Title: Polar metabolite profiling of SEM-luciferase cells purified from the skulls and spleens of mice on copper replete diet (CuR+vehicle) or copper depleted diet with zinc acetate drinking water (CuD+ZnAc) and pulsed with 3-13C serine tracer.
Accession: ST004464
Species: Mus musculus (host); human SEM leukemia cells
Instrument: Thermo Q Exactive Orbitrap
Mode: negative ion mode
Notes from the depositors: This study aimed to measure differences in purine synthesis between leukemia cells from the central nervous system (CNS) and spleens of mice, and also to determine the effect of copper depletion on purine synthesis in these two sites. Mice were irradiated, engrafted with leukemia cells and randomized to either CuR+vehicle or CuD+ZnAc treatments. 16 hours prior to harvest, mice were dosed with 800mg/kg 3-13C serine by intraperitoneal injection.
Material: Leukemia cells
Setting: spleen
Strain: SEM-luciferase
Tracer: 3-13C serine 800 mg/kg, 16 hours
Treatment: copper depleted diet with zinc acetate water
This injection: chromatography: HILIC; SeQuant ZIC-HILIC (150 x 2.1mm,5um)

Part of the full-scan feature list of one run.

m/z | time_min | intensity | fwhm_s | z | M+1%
312.037 | 12.66 | 4.8e6 | 19 | 1 | 15
129.020 | 12.68 | 7.6e6 | 13 | - | -
175.025 | 12.80 | 3.4e7 | 15 | - | -
189.005 | 12.85 | 1.8e7 | 15 | 1 | 7
129.020 | 12.85 | 6.1e6 | 19 | - | -
175.025 | 12.93 | 3.5e7 | 8 | - | -
347.027 | 12.93 | 1.6e7 | 19 | 1 | 14
135.030 | 12.93 | 5.7e6 | 13 | - | -
128.036 | 13.03 | 7.1e6 | 274 | - | -
175.025 | 13.07 | 4.1e7 | 26 | - | -
94.981 | 13.13 | 1.0e7 | 33 | - | -
127.004 | 13.21 | 6.9e6 | 19 | - | -
127.004 | 13.29 | 7.1e6 | 7 | 1 | 6
129.020 | 13.29 | 5.6e6 | 11 | - | -
175.025 | 13.46 | 3.2e7 | 13 | - | -
153.997 | 13.50 | 2.0e7 | 18 | - | -
129.020 | 13.50 | 5.2e6 | 66 | - | -
289.021 | 13.60 | 6.0e6 | 15 | 1 | 12
175.025 | 13.66 | 3.1e7 | 19 | - | -
153.997 | 13.76 | 1.9e7 | 12 | - | -
106.996 | 13.76 | 4.3e6 | 128 | - | -
153.997 | 13.93 | 1.8e7 | 13 | - | -
94.981 | 13.95 | 9.8e6 | 125 | - | -
175.025 | 14.01 | 2.8e7 | 6 | - | -
347.027 | 14.01 | 5.9e6 | 20 | 1 | 14
175.025 | 14.31 | 4.1e7 | 38 | - | -
135.030 | 14.38 | 5.0e6 | 29 | - | -
129.020 | 14.48 | 4.5e6 | 55 | - | -
175.025 | 14.90 | 2.7e7 | 35 | - | -
213.982 | 15.21 | 6.8e6 | 31 | 1 | 8
135.030 | 15.25 | 4.8e6 | 14 | - | -
153.997 | 15.27 | 1.7e7 | 15 | - | -
410.961 | 15.35 | 4.9e7 | 22 | 1 | 15
153.997 | 15.37 | 1.7e7 | 55 | - | -
135.030 | 15.50 | 4.7e6 | 55 | - | -
129.020 | 15.50 | 4.0e6 | 11 | - | -
175.025 | 15.66 | 2.0e7 | 26 | - | -
129.020 | 15.84 | 3.8e6 | 45 | - | -
363.978 | 16.09 | 3.9e6 | 21 | 1 | 15
175.025 | 16.15 | 1.8e7 | 11 | - | -
175.025 | 16.33 | 1.9e7 | 11 | - | -
153.997 | 16.35 | 1.4e7 | 16 | - | -
153.997 | 16.52 | 1.3e7 | 12 | - | -
135.030 | 16.52 | 4.4e6 | 20 | - | -
175.025 | 16.70 | 1.7e7 | 7 | - | -
135.030 | 16.74 | 4.3e6 | 5 | - | -
175.025 | 16.80 | 1.5e7 | 22 | - | -
135.030 | 16.80 | 4.4e6 | 11 | - | -
153.997 | 16.82 | 1.3e7 | 22 | - | -
135.030 | 17.17 | 4.2e6 | 9 | - | -
153.997 | 17.23 | 1.1e7 | 9 | - | -
153.997 | 17.39 | 1.2e7 | 7 | - | -
175.025 | 17.39 | 1.2e7 | 17 | - | -
135.030 | 17.39 | 4.3e6 | 7 | - | -
135.030 | 17.47 | 3.9e6 | 5 | - | -
